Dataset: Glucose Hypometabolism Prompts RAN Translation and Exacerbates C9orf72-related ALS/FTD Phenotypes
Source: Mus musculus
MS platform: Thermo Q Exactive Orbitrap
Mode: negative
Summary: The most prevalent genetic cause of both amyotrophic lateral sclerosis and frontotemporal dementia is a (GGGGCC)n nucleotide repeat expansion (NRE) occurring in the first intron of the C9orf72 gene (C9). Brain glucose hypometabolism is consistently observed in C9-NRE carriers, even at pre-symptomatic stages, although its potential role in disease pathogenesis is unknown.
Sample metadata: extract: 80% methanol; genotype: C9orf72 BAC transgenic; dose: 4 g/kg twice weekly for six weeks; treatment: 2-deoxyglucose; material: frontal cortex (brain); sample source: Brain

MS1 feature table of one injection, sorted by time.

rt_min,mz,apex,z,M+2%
8.64,209.066,5.4e4,-,-
8.64,252.145,5.3e4,-,-
8.64,191.039,3.9e4,-,-
8.64,382.062,3.1e4,-,-
8.66,194.103,3.4e5,1,-
8.66,361.089,1.7e5,-,-
8.66,411.162,1.0e5,-,-
8.66,343.187,8.0e4,-,-
8.66,143.991,5.3e4,-,-
8.66,145.062,4.4e4,-,-
8.66,219.098,3.7e4,-,-
8.66,408.162,3.4e4,-,-
8.66,125.072,3.2e4,-,-
8.66,188.069,2.9e4,-,-
8.68,379.099,2.6e5,1,-
8.68,127.897,7.2e4,-,-
8.68,169.062,5.6e4,-,-
8.68,269.075,5.3e4,-,-
8.68,272.062,4.7e4,-,-
8.68,228.083,4.6e4,-,-
8.68,249.095,3.1e4,-,-
8.70,142.975,6.9e4,-,-
8.70,134.865,3.2e4,-,-
8.72,272.050,5.1e4,-,-
8.72,250.068,4.8e4,-,-
8.72,272.026,4.1e4,-,-
8.72,206.046,3.8e4,-,-
8.72,420.028,3.5e4,-,-
8.72,223.798,3.0e4,-,-
8.74,146.966,3.3e5,-,-
8.74,242.052,1.6e5,-,-
8.74,266.085,1.1e5,-,-
8.74,479.207,9.8e4,-,-
8.74,163.040,5.0e4,-,-
8.74,419.187,3.7e4,-,-
8.76,235.953,2.7e5,-,-
8.76,187.010,8.7e4,-,-
8.76,160.977,8.5e4,-,-
8.76,299.073,7.9e4,-,-
8.76,225.061,6.1e4,-,-
8.76,338.056,4.4e4,-,-
8.76,465.192,3.5e4,-,-
8.76,255.012,3.5e4,-,-
8.76,329.172,3.3e4,-,-
8.76,344.072,3.1e4,-,-
8.76,180.075,3.0e4,-,-
8.78,89.046,1.8e5,-,-
8.78,265.044,4.7e4,-,-
8.78,128.005,4.1e4,-,-
8.80,262.069,1.7e5,-,-
8.80,248.054,1.3e5,-,-
8.80,372.093,1.2e5,1,-
8.80,383.122,1.1e5,1,-
8.80,354.083,9.9e4,1,-
8.80,236.041,5.5e4,-,-
8.80,386.094,4.5e4,-,-
8.80,384.163,3.4e4,-,-
8.80,330.057,3.1e4,-,-
8.82,188.972,2.5e5,-,-
8.82,203.067,1.3e5,-,-
8.82,80.975,1.2e5,-,-
8.82,199.072,1.1e5,-,-
8.82,201.113,9.9e4,-,-
8.82,215.033,7.7e4,-,-
8.82,118.918,7.5e4,-,-
8.82,82.972,4.8e4,-,-
8.82,251.015,3.7e4,-,-
8.82,279.094,3.6e4,-,-
8.82,236.953,3.6e4,-,-
8.82,420.059,3.5e4,-,-
8.85,226.012,2.2e5,-,-
8.85,256.086,8.8e4,-,-
8.85,354.032,5.5e4,-,-
8.85,177.063,5.0e4,-,-
8.85,320.011,4.9e4,-,-
8.85,256.094,4.4e4,-,-
8.85,337.088,4.2e4,-,-
8.85,326.109,3.1e4,-,-
8.87,159.077,2.4e5,-,-
8.87,237.025,8.3e4,-,-
8.87,313.931,6.7e4,-,-
8.87,224.063,5.1e4,-,-
8.87,166.072,4.7e4,-,-
8.87,229.000,3.4e4,-,-
8.87,100.012,3.1e4,-,-
8.87,196.011,3.0e4,-,-
8.87,384.060,2.9e4,-,-
8.87,292.031,2.9e4,-,-
8.89,126.020,2.7e5,-,-
8.89,336.057,2.2e5,1,-
8.89,133.050,1.2e5,-,-
8.89,192.033,1.1e5,-,-
8.89,180.087,1.0e5,-,-
8.89,218.963,8.3e4,-,-
8.89,182.013,6.2e4,-,-
8.89,318.046,5.1e4,-,-
8.91,112.988,3.7e5,1,-
8.91,89.003,1.1e5,-,-
8.91,268.049,8.1e4,-,-
8.91,284.990,6.5e4,-,-
